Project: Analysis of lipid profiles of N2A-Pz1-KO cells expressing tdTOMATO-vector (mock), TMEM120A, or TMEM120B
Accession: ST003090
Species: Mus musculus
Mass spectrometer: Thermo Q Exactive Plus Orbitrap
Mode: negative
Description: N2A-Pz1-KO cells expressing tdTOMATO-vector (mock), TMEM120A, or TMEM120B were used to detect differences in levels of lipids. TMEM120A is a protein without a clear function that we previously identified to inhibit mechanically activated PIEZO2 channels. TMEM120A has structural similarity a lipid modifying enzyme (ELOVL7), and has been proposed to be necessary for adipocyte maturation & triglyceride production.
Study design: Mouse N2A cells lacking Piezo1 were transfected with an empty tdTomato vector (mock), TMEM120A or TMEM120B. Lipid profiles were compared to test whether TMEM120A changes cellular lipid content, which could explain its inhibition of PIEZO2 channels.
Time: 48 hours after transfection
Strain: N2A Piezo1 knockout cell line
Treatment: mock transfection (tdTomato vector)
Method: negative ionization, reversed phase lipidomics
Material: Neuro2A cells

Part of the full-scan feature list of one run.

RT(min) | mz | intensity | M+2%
16.31 | 743.766 | 5.6e4 | -
16.33 | 745.782 | 1.2e5 | -
16.33 | 951.828 | 1.0e5 | -
16.33 | 286.039 | 5.5e4 | -
16.34 | 1071.881 | 5.0e4 | -
16.37 | 203.023 | 4.1e4 | -
16.41 | 823.741 | 5.7e4 | -
16.41 | 732.769 | 4.3e4 | -
16.41 | 826.716 | 4.2e4 | -
16.42 | 759.799 | 4.7e4 | -
16.43 | 1097.896 | 4.8e4 | -
16.45 | 852.734 | 6.6e4 | -
16.46 | 875.774 | 1.7e5 | -
16.46 | 286.039 | 6.1e4 | -
16.47 | 257.240 | 1.2e5 | -
16.47 | 825.713 | 4.7e4 | -
16.48 | 201.113 | 5.2e4 | -
16.49 | 876.778 | 1.1e5 | -
16.49 | 1096.893 | 6.3e4 | -
16.55 | 953.844 | 9.1e4 | -
16.55 | 928.873 | 4.2e4 | -
16.56 | 969.794 | 4.9e4 | 33
16.57 | 286.039 | 6.6e4 | -
16.59 | 979.859 | 7.1e4 | -
16.59 | 1086.888 | 5.0e4 | -
16.59 | 996.812 | 4.8e4 | -
16.66 | 787.830 | 7.7e4 | -
16.67 | 773.815 | 5.0e4 | -
16.67 | 286.039 | 7.8e4 | -
16.73 | 853.746 | 4.3e4 | -
16.74 | 880.765 | 4.3e4 | -
16.80 | 903.805 | 1.7e5 | 22
16.82 | 239.129 | 8.8e4 | -
16.83 | 286.039 | 8.0e4 | -
16.83 | 345.969 | 5.6e4 | -
16.86 | 286.039 | 7.8e4 | -
16.86 | 389.291 | 6.1e4 | -
16.86 | 365.176 | 4.4e4 | -
16.90 | 1022.872 | 8.5e4 | -
16.90 | 981.874 | 4.2e4 | -
